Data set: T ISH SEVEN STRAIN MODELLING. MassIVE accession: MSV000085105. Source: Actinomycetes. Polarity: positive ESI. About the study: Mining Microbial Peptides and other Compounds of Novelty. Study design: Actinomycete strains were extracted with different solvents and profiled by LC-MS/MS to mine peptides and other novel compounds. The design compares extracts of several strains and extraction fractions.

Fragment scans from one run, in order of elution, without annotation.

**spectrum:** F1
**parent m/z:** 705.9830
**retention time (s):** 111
"265.950","53"
"267.940","82"
"279.125","102"
"341.231","56"
"399.010","65"
"457.008","86"
"475.947","91"
"602.020","242"
"603.015","117"
"622.028","174"
"622.072","75"
"639.970","60"
"644.009","999"
"645.033","168"
"685.995","104"
"705.987","337"

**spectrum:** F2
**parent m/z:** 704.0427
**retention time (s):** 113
"134.015","72"
"201.062","59"
"296.183","60"
"296.873","75"
"299.060","61"
"332.998","74"
"407.014","57"
"414.043","52"
"457.110","56"
"475.988","70"
"561.969","54"
"567.814","56"
"582.006","101"
"583.052","64"
"599.956","54"
"602.026","186"
"622.028","99"
"640.995","70"
"644.011","999"
"645.002","118"
"646.031","108"
"686.982","57"

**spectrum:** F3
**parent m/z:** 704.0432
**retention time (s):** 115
"183.003","39"
"255.118","66"
"300.897","39"
"360.068","44"
"401.179","44"
"443.005","56"
"475.037","38"
"492.931","44"
"533.964","41"
"539.007","40"
"557.985","36"
"582.000","87"
"597.937","36"
"602.023","211"
"644.011","999"
"645.008","58"
"665.967","42"
"686.965","36"

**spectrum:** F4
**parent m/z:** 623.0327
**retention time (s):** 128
"269.937","39"
"287.948","44"
"289.943","84"
"290.927","36"
"291.941","36"
"331.955","101"
"351.962","70"
"353.957","48"
"373.965","52"
"393.970","208"
"395.967","42"
"413.977","155"
"415.972","129"
"455.987","198"
"457.986","64"
"475.994","217"
"477.989","404"
"540.006","999"
"541.009","112"
"558.017","341"
"559.022","40"
"623.033","949"

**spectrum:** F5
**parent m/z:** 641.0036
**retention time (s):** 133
"228.973","75"
"296.993","137"
"346.081","80"
"423.103","137"
"456.009","76"
"476.876","75"
"477.990","120"
"530.019","110"
"540.005","134"
"582.021","112"
"602.029","999"
"603.029","130"
"622.034","78"
"637.973","103"

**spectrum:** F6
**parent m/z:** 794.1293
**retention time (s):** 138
"144.080","999"
"145.079","68"
"156.080","34"
"171.099","57"
"172.064","41"
"173.108","692"
"174.109","87"
"234.945","47"
"431.013","37"
"441.906","36"
"442.821","34"
"465.795","46"
"492.323","51"
"497.127","36"
"520.002","34"
"546.781","40"
"548.025","47"
"622.023","162"
"623.040","48"
"711.919","60"
"729.929","97"
"731.946","91"

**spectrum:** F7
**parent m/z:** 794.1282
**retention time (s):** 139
"144.080","999"
"145.086","144"
"158.083","56"
"171.058","51"
"173.107","419"
"174.112","97"
"195.114","52"
"203.053","71"
"354.086","69"
"393.147","51"
"474.872","65"
"477.998","63"
"539.996","58"
"622.027","320"
"644.024","83"
"673.102","54"
"685.986","63"
"689.903","58"
"709.948","62"
"713.944","66"
"729.915","51"
"729.977","51"

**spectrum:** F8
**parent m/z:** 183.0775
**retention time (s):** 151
"95.023","90"
"100.989","93"
"104.029","45"
"112.112","44"
"113.963","117"
"117.038","140"
"119.002","164"
"126.042","60"
"131.970","43"
"137.011","347"
"139.051","244"
"145.016","270"
"155.021","162"
"161.065","253"
"162.071","52"
"163.027","716"
"164.035","98"
"177.004","45"
"177.054","43"
"179.023","144"
"181.038","999"
"183.076","292"

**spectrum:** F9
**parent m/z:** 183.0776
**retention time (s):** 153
"99.083","86"
"100.991","202"
"113.964","192"
"117.038","97"
"118.941","74"
"118.981","70"
"119.001","507"
"119.086","158"
"131.974","114"
"137.011","317"
"140.051","89"
"145.013","191"
"147.114","73"
"151.029","148"
"152.060","81"
"155.023","141"
"159.966","77"
"161.062","455"
"163.027","940"
"164.036","86"
"179.019","184"
"181.038","999"

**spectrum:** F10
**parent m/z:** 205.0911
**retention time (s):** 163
"100.993","243"
"104.030","44"
"117.037","85"
"119.002","144"
"126.038","60"
"137.010","150"
"139.050","117"
"145.016","244"
"147.013","40"
"148.058","81"
"155.017","69"
"161.065","999"
"163.027","814"
"181.038","894"
"182.043","81"
"183.078","705"
"185.033","53"
"189.043","684"
"190.047","104"
"198.158","55"
"199.051","52"
"205.090","524"

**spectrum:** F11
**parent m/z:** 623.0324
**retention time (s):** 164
"269.936","43"
"287.948","42"
"289.945","64"
"331.955","101"
"333.950","45"
"351.959","69"
"353.960","44"
"373.964","47"
"393.971","252"
"395.965","39"
"413.976","134"
"415.973","178"
"455.987","215"
"457.984","65"
"475.993","226"
"477.990","408"
"478.989","45"
"540.007","999"
"541.008","120"
"558.017","327"
"559.017","44"
"623.033","954"

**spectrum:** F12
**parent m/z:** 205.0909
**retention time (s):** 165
"98.982","136"
"102.985","175"
"119.002","136"
"126.125","201"
"135.011","132"
"137.012","289"
"139.053","293"
"145.015","475"
"145.079","142"
"155.026","152"
"156.974","138"
"161.065","728"
"163.027","999"
"165.008","122"
"175.125","128"
"177.134","154"
"181.040","532"
"183.080","666"
"184.991","146"
"185.030","205"
"189.045","754"
"205.093","562"

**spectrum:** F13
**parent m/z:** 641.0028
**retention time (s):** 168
"140.072","215"
"141.101","202"
"191.121","210"
"324.165","131"
"327.154","131"
"332.941","137"
"335.897","167"
"352.142","192"
"367.997","129"
"387.986","137"
"396.822","114"
"429.262","126"
"468.921","134"
"595.185","126"
"600.942","126"
"602.018","999"
"603.009","202"
"622.047","116"
"640.996","266"

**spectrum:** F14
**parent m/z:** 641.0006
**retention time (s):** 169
"338.921","97"
"350.896","93"
"353.257","117"
"386.972","115"
"394.841","138"
"398.963","126"
"419.144","97"
"423.786","130"
"433.888","111"
"467.979","144"
"555.938","95"
"602.028","999"
"603.022","251"
"603.106","97"
"617.980","89"
"622.017","150"
"630.998","111"

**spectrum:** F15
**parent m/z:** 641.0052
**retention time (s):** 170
"167.999","77"
"227.158","93"
"247.087","81"
"270.971","87"
"273.020","91"
"323.005","71"
"331.993","107"
"346.045","72"
"347.083","71"
"350.879","82"
"371.018","71"
"416.851","82"
"441.901","99"
"482.960","81"
"491.893","75"
"517.995","147"
"581.245","79"
"583.048","110"
"602.024","999"
"603.026","177"
"622.028","127"
"641.005","119"

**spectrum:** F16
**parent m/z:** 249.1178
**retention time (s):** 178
"137.010","127"
"145.016","116"
"159.032","51"
"161.063","258"
"163.028","319"
"174.071","87"
"177.039","40"
"179.020","55"
"181.037","508"
"183.076","310"
"189.045","280"
"196.081","79"
"205.090","338"
"207.054","999"
"208.057","135"
"209.051","53"
"211.046","43"
"225.063","204"
"227.103","415"
"233.070","633"
"234.077","64"
"249.116","729"

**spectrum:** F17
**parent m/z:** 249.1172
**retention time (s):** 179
"136.118","121"
"137.008","116"
"139.049","138"
"147.024","121"
"161.063","264"
"163.027","304"
"174.082","120"
"175.071","118"
"179.021","166"
"181.040","449"
"183.078","271"
"189.042","276"
"191.018","126"
"205.089","414"
"205.151","116"
"207.053","999"
"225.063","467"
"227.109","510"
"231.050","208"
"233.069","557"
"234.074","150"
"249.115","678"

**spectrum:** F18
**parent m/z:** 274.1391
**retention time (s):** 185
"105.073","683"
"107.087","658"
"122.914","616"
"141.102","691"
"144.103","608"
"149.130","591"
"159.008","616"
"160.990","591"
"162.062","800"
"166.974","541"
"170.069","591"
"171.154","999"
"195.061","533"
"206.988","649"
"219.059","558"
"231.072","608"
"233.066","600"
"234.073","824"
"251.080","691"
"251.113","924"
"252.084","558"
"253.084","541"

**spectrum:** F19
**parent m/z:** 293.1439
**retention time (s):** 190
"150.103","197"
"152.058","138"
"163.029","146"
"176.071","136"
"181.046","146"
"184.072","140"
"196.084","349"
"207.053","469"
"207.094","183"
"211.123","134"
"218.096","156"
"225.066","301"
"233.067","343"
"234.067","197"
"247.091","201"
"250.126","164"
"251.084","999"
"256.167","136"
"271.133","284"
"277.099","404"
"291.193","142"
"293.145","550"

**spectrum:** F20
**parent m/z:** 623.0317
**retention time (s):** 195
"287.947","46"
"289.942","82"
"290.926","48"
"329.957","43"
"331.953","98"
"351.962","72"
"352.943","45"
"353.955","50"
"373.965","43"
"393.971","218"
"413.977","167"
"415.973","129"
"455.986","196"
"457.983","68"
"475.992","225"
"477.988","388"
"478.986","49"
"540.005","999"
"541.008","100"
"558.015","330"
"559.022","50"
"623.031","912"

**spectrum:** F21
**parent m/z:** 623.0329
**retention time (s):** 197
"287.948","53"
"289.944","90"
"290.927","42"
"291.938","51"
"331.953","137"
"333.950","41"
"351.962","80"
"353.955","45"
"373.964","52"
"393.972","218"
"395.967","42"
"413.978","132"
"415.971","170"
"455.988","179"
"457.985","81"
"475.993","246"
"477.989","393"
"478.989","42"
"540.007","999"
"541.011","127"
"558.017","333"
"623.033","958"

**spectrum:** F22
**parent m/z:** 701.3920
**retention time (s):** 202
"138.915","14"
"157.087","18"
"206.964","15"
"223.146","14"
"245.075","13"
"254.071","14"
"304.152","17"
"336.046","14"
"339.120","19"
"355.063","15"
"361.191","13"
"430.038","13"
"470.194","15"
"510.161","15"
"552.730","13"
"622.024","18"
"644.013","111"
"645.052","17"
"657.974","17"
"662.732","14"
"694.266","14"
"701.393","999"

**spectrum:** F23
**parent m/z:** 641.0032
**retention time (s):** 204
"136.988","116"
"171.145","116"
"212.174","124"
"236.089","121"
"252.991","96"
"307.106","111"
"349.199","126"
"353.187","138"
"364.175","111"
"383.215","96"
"425.964","90"
"453.060","101"
"465.027","108"
"518.012","116"
"525.901","88"
"538.015","110"
"553.277","105"
"582.024","231"
"602.023","999"
"603.019","131"
"622.039","116"
"639.312","98"

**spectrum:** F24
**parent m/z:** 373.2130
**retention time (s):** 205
"100.080","196"
"133.084","999"
"144.083","308"
"148.040","218"
"151.091","170"
"169.143","168"
"173.079","244"
"177.113","713"
"199.095","379"
"218.173","180"
"221.133","369"
"224.177","232"
"234.078","168"
"235.081","189"
"242.128","180"
"263.110","159"
"296.080","163"
"308.022","156"
"315.026","201"
"328.956","173"
"329.188","159"
"335.140","168"

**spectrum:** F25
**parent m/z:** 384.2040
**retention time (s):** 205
"102.062","229"
"105.071","223"
"114.091","284"
"133.081","235"
"177.091","199"
"177.110","306"
"193.062","208"
"209.123","547"
"219.109","205"
"234.069","321"
"234.993","205"
"250.146","205"
"251.076","309"
"264.984","208"
"279.178","238"
"289.099","226"
"296.170","229"
"303.142","348"
"345.113","211"
"352.265","278"
"381.703","358"
"384.206","999"

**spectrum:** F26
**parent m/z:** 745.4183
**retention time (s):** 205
"127.073","21"
"151.045","21"
"194.043","22"
"210.047","16"
"277.072","18"
"288.208","22"
"288.987","20"
"329.043","17"
"338.869","17"
"394.160","19"
"491.125","21"
"500.703","18"
"503.141","18"
"562.089","17"
"575.224","21"
"602.027","34"
"622.030","72"
"655.275","17"
"664.009","19"
"705.978","65"
"734.295","18"
"745.422","999"

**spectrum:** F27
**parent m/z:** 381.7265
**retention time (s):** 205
"100.079","885"
"132.106","604"
"133.086","999"
"171.136","895"
"189.045","718"
"203.038","625"
"205.094","854"
"205.122","666"
"207.056","697"
"220.137","677"
"251.076","822"
"253.186","708"
"254.162","708"
"267.003","875"
"275.173","687"
"277.102","864"
"308.170","635"
"321.124","635"
"322.127","687"
"331.210","614"
"357.182","625"
"369.195","833"

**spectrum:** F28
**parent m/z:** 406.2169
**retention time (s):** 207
"100.072","109"
"112.086","125"
"131.127","115"
"136.047","122"
"141.086","119"
"145.075","115"
"153.020","106"
"161.063","117"
"177.107","115"
"182.081","111"
"186.095","120"
"197.161","111"
"204.066","136"
"221.138","119"
"233.066","130"
"247.108","111"
"314.116","141"
"341.228","127"
"393.182","133"
"394.704","122"
"403.705","255"
"406.216","999"

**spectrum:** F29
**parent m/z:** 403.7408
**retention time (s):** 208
"97.065","742"
"110.100","724"
"133.089","623"
"139.035","504"
"171.151","798"
"181.025","861"
"185.099","623"
"198.161","541"
"200.034","806"
"207.055","770"
"208.107","687"
"213.074","522"
"215.133","586"
"221.136","568"
"225.103","660"
"228.061","550"
"230.919","605"
"277.093","999"
"287.146","605"
"351.066","522"
"361.993","596"
"366.175","687"

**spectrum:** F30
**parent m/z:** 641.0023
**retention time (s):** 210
"143.080","118"
"156.087","118"
"195.123","148"
"245.163","120"
"285.167","137"
"287.991","115"
"294.150","122"
"305.185","205"
"311.946","146"
"316.211","120"
"325.169","198"
"456.314","137"
"458.046","139"
"460.228","126"
"491.971","135"
"517.997","141"
"575.357","128"
"589.255","172"
"602.019","999"
"603.025","326"
"621.993","174"
"639.311","154"

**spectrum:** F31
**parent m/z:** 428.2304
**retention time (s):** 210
"100.077","104"
"133.086","134"
"154.160","89"
"157.133","124"
"170.074","102"
"175.119","83"
"177.115","142"
"183.099","83"
"185.125","185"
"221.142","141"
"229.079","87"
"235.147","108"
"244.146","112"
"261.129","106"
"267.083","93"
"268.119","105"
"280.096","85"
"283.168","123"
"284.162","102"
"303.117","84"
"426.224","88"
"428.231","999"

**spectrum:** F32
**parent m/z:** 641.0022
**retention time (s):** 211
"138.051","145"
"144.079","142"
"279.029","162"
"282.062","157"
"328.151","145"
"332.094","198"
"339.002","176"
"354.196","157"
"371.236","142"
"376.204","150"
"377.953","162"
"405.296","150"
"524.455","162"
"539.998","147"
"582.012","234"
"602.025","999"
"603.030","210"
"604.033","186"
"638.258","335"
"639.246","183"
"639.345","164"
"640.998","154"

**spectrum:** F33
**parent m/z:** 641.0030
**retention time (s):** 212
"209.125","82"
"248.866","123"
"257.000","79"
"262.988","89"
"305.222","108"
"316.960","95"
"357.138","85"
"360.989","77"
"401.092","79"
"439.155","120"
"440.136","102"
"461.079","98"
"466.167","87"
"521.777","100"
"536.885","85"
"547.860","97"
"602.024","999"
"603.033","171"
"604.050","79"
"621.263","98"
"639.245","148"
"641.005","174"

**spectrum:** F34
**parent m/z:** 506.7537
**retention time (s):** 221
"132.103","408"
"136.074","999"
"183.112","102"
"192.101","126"
"198.121","250"
"221.088","126"
"226.118","620"
"229.116","129"
"230.082","201"
"231.098","142"
"237.123","452"
"243.145","169"
"247.108","659"
"264.136","105"
"265.113","148"
"295.169","255"
"344.162","107"
"349.129","130"
"376.151","503"
"389.185","154"
"394.164","159"
"503.251","150"

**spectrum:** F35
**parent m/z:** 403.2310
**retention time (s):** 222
"107.084","72"
"114.089","72"
"151.980","75"
"152.983","77"
"177.136","95"
"195.191","87"
"197.104","77"
"201.101","88"
"213.071","78"
"217.105","88"
"233.165","103"
"258.922","73"
"258.950","80"
"265.133","77"
"267.944","70"
"276.096","83"
"280.117","84"
"301.051","78"
"369.128","75"
"401.225","223"
"401.295","103"
"403.231","999"

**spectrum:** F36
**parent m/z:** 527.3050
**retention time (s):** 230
"124.041","45"
"134.097","39"
"136.074","271"
"139.093","58"
"142.050","38"
"152.033","39"
"178.085","74"
"183.103","94"
"194.094","42"
"201.112","999"
"202.115","163"
"203.099","48"
"237.125","60"
"245.135","51"
"246.152","46"
"247.106","91"
"265.121","45"
"284.016","38"
"331.096","52"
"376.149","51"
"391.089","46"
"510.208","40"

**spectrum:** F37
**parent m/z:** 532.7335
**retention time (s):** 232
"98.060","90"
"120.080","102"
"136.074","345"
"137.078","56"
"169.047","77"
"169.120","105"
"187.133","999"
"188.137","87"
"192.100","80"
"196.142","71"
"225.019","58"
"225.147","77"
"279.102","73"
"336.157","92"
"472.159","66"
"502.698","59"
"506.165","57"
"507.310","73"
"510.214","66"
"526.232","61"
"530.323","66"
"532.726","249"

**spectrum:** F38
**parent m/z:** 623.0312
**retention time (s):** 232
"287.948","56"
"289.944","72"
"290.928","49"
"329.960","41"
"331.953","120"
"333.949","42"
"351.960","96"
"353.956","58"
"373.965","51"
"393.971","217"
"395.966","43"
"413.978","154"
"415.971","132"
"455.988","212"
"457.982","60"
"475.993","214"
"477.989","400"
"478.989","45"
"540.006","999"
"541.006","119"
"558.016","361"
"623.031","849"

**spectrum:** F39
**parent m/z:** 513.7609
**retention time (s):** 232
"136.075","945"
"137.081","152"
"146.117","679"
"183.116","174"
"187.133","999"
"188.134","105"
"189.142","98"
"192.103","148"
"198.120","102"
"226.118","912"
"230.078","179"
"237.123","276"
"246.122","104"
"247.105","795"
"248.106","97"
"264.133","108"
"265.121","198"
"266.124","100"
"292.144","124"
"309.180","180"
"376.145","268"
"394.157","100"

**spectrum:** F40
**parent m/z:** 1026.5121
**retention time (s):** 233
"115.086","109"
"136.074","117"
"146.115","93"
"198.124","245"
"226.118","999"
"227.122","148"
"229.112","65"
"231.094","136"
"237.117","98"
"247.111","306"
"264.138","94"
"265.115","89"
"309.182","192"
"376.151","262"
"377.158","96"
"389.178","183"
"394.160","105"
"420.211","64"
"493.232","55"
"517.263","107"
"534.288","293"
"535.293","67"

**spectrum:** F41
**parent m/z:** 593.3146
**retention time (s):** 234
"136.073","72"
"147.049","72"
"188.073","54"
"188.180","67"
"192.036","76"
"214.075","82"
"224.178","68"
"253.149","67"
"270.072","71"
"281.935","56"
"283.034","61"
"299.013","53"
"300.168","66"
"304.023","57"
"336.230","56"
"394.169","69"
"409.148","57"
"424.172","59"
"459.145","63"
"464.858","53"
"591.292","104"
"593.316","999"

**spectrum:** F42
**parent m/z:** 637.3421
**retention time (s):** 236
"114.097","36"
"153.010","22"
"171.151","22"
"183.099","28"
"192.011","23"
"210.152","26"
"269.179","24"
"278.024","24"
"299.017","24"
"347.151","23"
"350.725","26"
"470.309","27"
"472.217","23"
"479.194","24"
"481.291","25"
"520.012","25"
"539.086","22"
"575.343","30"
"577.846","23"
"602.029","44"
"635.323","48"
"637.339","999"

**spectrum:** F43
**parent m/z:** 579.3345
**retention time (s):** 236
"141.138","55"
"173.092","55"
"181.082","73"
"185.042","67"
"193.019","76"
"207.073","65"
"226.160","60"
"227.029","66"
"245.094","66"
"256.097","66"
"276.052","66"
"293.087","81"
"328.010","55"
"337.102","67"
"410.197","66"
"437.240","61"
"473.719","70"
"492.155","65"
"502.318","66"
"517.303","89"
"577.319","321"
"579.332","999"

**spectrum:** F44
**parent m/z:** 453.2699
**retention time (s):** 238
"95.050","41"
"97.098","78"
"111.083","32"
"125.094","140"
"130.058","33"
"177.115","27"
"185.156","30"
"189.115","55"
"197.120","46"
"201.042","26"
"215.128","999"
"216.131","256"
"217.130","44"
"217.158","28"
"218.078","27"
"227.078","27"
"227.930","29"
"247.114","33"
"259.154","78"
"341.234","29"
"354.094","26"
"394.234","29"

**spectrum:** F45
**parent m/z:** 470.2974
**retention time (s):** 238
"109.063","58"
"144.082","74"
"148.076","54"
"170.063","47"
"177.114","40"
"207.088","54"
"215.127","999"
"216.133","224"
"217.136","80"
"223.066","43"
"223.132","43"
"235.165","52"
"241.144","48"
"242.040","42"
"259.154","92"
"262.139","50"
"284.959","45"
"287.082","42"
"299.076","45"
"303.177","134"
"336.944","42"
"443.227","45"

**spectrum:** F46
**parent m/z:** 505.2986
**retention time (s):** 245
"106.037","56"
"139.123","53"
"155.117","67"
"181.040","55"
"198.126","52"
"208.107","55"
"251.150","48"
"253.113","63"
"253.194","77"
"256.055","52"
"257.066","55"
"265.153","51"
"279.126","57"
"331.177","63"
"340.994","52"
"359.185","51"
"367.305","56"
"440.908","60"
"485.176","55"
"487.279","54"
"503.282","113"
"505.297","999"

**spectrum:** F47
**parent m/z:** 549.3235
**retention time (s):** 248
"112.107","38"
"120.080","39"
"161.097","34"
"184.075","34"
"185.172","40"
"187.075","52"
"188.070","76"
"215.086","49"
"281.104","35"
"284.208","51"
"304.831","36"
"307.105","35"
"308.950","36"
"334.951","38"
"349.331","35"
"365.245","34"
"392.073","43"
"456.158","55"
"494.004","38"
"529.313","34"
"547.308","156"
"549.323","999"

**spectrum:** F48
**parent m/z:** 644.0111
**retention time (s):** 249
"133.086","68"
"177.110","36"
"197.119","46"
"215.128","999"
"216.131","39"
"241.141","37"
"259.154","197"
"303.123","22"
"303.178","137"
"347.203","51"
"391.231","54"
"582.014","26"
"601.996","21"
"644.012","85"

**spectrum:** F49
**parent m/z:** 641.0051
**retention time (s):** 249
"100.075","260"
"106.032","251"
"135.002","246"
"145.078","268"
"155.079","285"
"187.106","242"
"201.085","246"
"250.911","294"
"283.150","277"
"342.165","298"
"375.173","290"
"394.151","303"
"476.326","272"
"480.055","251"
"519.769","255"
"565.382","329"
"571.612","346"
"602.022","999"
"603.027","251"
"622.037","272"
"639.284","264"
"639.363","519"

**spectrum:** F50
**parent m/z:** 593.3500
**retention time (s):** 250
"114.089","31"
"121.078","32"
"136.074","41"
"144.081","30"
"225.178","32"
"236.137","30"
"277.109","28"
"303.154","27"
"314.129","25"
"333.194","27"
"348.987","26"
"360.248","27"
"391.260","32"
"398.268","31"
"428.983","29"
"433.079","28"
"438.194","24"
"451.142","25"
"476.272","30"
"546.993","25"
"591.334","151"
"593.352","999"

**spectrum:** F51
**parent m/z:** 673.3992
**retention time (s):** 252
"133.087","68"
"136.074","48"
"183.108","38"
"186.120","36"
"197.079","35"
"197.117","94"
"213.143","109"
"215.128","999"
"216.132","93"
"241.145","116"
"242.151","45"
"259.154","204"
"271.145","35"
"285.165","51"
"296.034","41"
"301.171","69"
"303.181","120"
"379.199","37"
"391.235","44"
"425.968","35"
"597.345","36"
"670.298","47"

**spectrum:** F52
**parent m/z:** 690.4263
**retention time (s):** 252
"100.077","49"
"133.090","47"
"151.111","48"
"156.112","47"
"162.121","45"
"197.118","70"
"215.128","999"
"216.131","136"
"259.149","140"
"301.161","128"
"303.182","165"
"311.185","63"
"326.158","62"
"327.226","50"
"339.206","54"
"347.203","65"
"438.927","49"
"540.008","48"
"582.006","47"
"602.016","92"
"603.025","80"
"661.343","78"

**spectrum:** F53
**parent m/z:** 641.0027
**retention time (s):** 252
"147.114","127"
"169.092","108"
"170.967","105"
"186.049","97"
"194.947","102"
"200.127","90"
"202.968","90"
"227.134","111"
"251.121","93"
"253.143","156"
"255.155","129"
"271.150","154"
"353.175","90"
"415.233","124"
"422.230","97"
"502.232","94"
"518.000","124"
"582.020","132"
"602.021","374"
"637.375","762"
"638.377","999"
"639.390","421"

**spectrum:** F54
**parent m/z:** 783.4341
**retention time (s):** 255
"119.053","19"
"133.090","19"
"170.096","19"
"183.107","18"
"188.173","17"
"196.092","21"
"215.123","34"
"217.134","20"
"229.151","41"
"239.151","20"
"260.161","32"
"297.040","18"
"334.125","17"
"382.054","17"
"391.206","18"
"454.271","19"
"622.038","24"
"628.115","19"
"681.306","21"
"723.476","18"
"781.381","19"
"783.434","999"

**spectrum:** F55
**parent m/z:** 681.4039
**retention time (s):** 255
"133.100","64"
"133.974","75"
"155.120","71"
"171.115","67"
"181.122","96"
"193.101","87"
"229.150","109"
"237.139","63"
"253.146","94"
"313.050","71"
"315.187","73"
"350.156","75"
"366.960","71"
"381.221","75"
"395.198","67"
"401.681","85"
"414.918","65"
"487.770","68"
"499.229","73"
"678.408","88"
"679.366","99"
"681.400","999"

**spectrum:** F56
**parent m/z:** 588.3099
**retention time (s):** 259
"120.078","130"
"148.076","125"
"160.075","107"
"187.042","115"
"187.072","158"
"199.133","999"
"200.135","349"
"201.127","130"
"205.075","139"
"213.162","160"
"231.052","128"
"233.162","220"
"238.967","110"
"249.137","106"
"263.011","166"
"366.983","106"
"483.286","128"
"486.137","131"
"493.109","112"
"534.259","101"
"558.016","110"
"586.053","109"

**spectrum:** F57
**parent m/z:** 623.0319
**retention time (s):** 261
"269.938","63"
"287.947","51"
"289.944","72"
"291.940","47"
"329.960","52"
"331.953","112"
"351.960","101"
"353.957","52"
"373.965","49"
"393.971","225"
"395.967","52"
"413.977","161"
"415.974","152"
"455.988","225"
"457.984","61"
"475.994","227"
"477.990","474"
"540.006","999"
"541.009","112"
"558.016","316"
"621.346","585"
"623.032","840"

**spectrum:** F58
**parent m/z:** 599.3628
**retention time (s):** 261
"99.044","27"
"101.073","30"
"129.101","29"
"136.090","25"
"139.113","45"
"144.077","30"
"155.115","26"
"171.150","22"
"177.107","35"
"199.133","53"
"213.012","22"
"229.142","999"
"230.149","121"
"237.119","36"
"255.160","52"
"263.096","24"
"273.170","142"
"284.165","26"
"415.137","22"
"493.805","29"
"509.219","31"
"561.987","23"

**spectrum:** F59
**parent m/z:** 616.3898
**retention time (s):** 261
"120.082","40"
"120.988","42"
"139.110","72"
"141.098","41"
"159.094","43"
"199.134","106"
"211.135","42"
"224.101","45"
"229.142","999"
"230.148","89"
"231.154","47"
"244.137","52"
"255.159","85"
"273.168","250"
"317.194","131"
"361.220","69"
"362.237","49"
"387.206","40"
"515.277","87"
"559.295","49"
"559.324","50"
"614.440","44"

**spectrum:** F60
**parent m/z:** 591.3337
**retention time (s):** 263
"120.078","65"
"131.072","33"
"132.100","38"
"182.082","37"
"199.132","133"
"201.118","40"
"202.117","33"
"205.081","41"
"225.146","41"
"233.161","32"
"237.120","34"
"259.113","35"
"291.106","42"
"308.021","35"
"329.152","42"
"355.950","47"
"484.192","36"
"515.257","66"
"537.798","46"
"589.113","35"
"589.324","209"
"591.335","999"
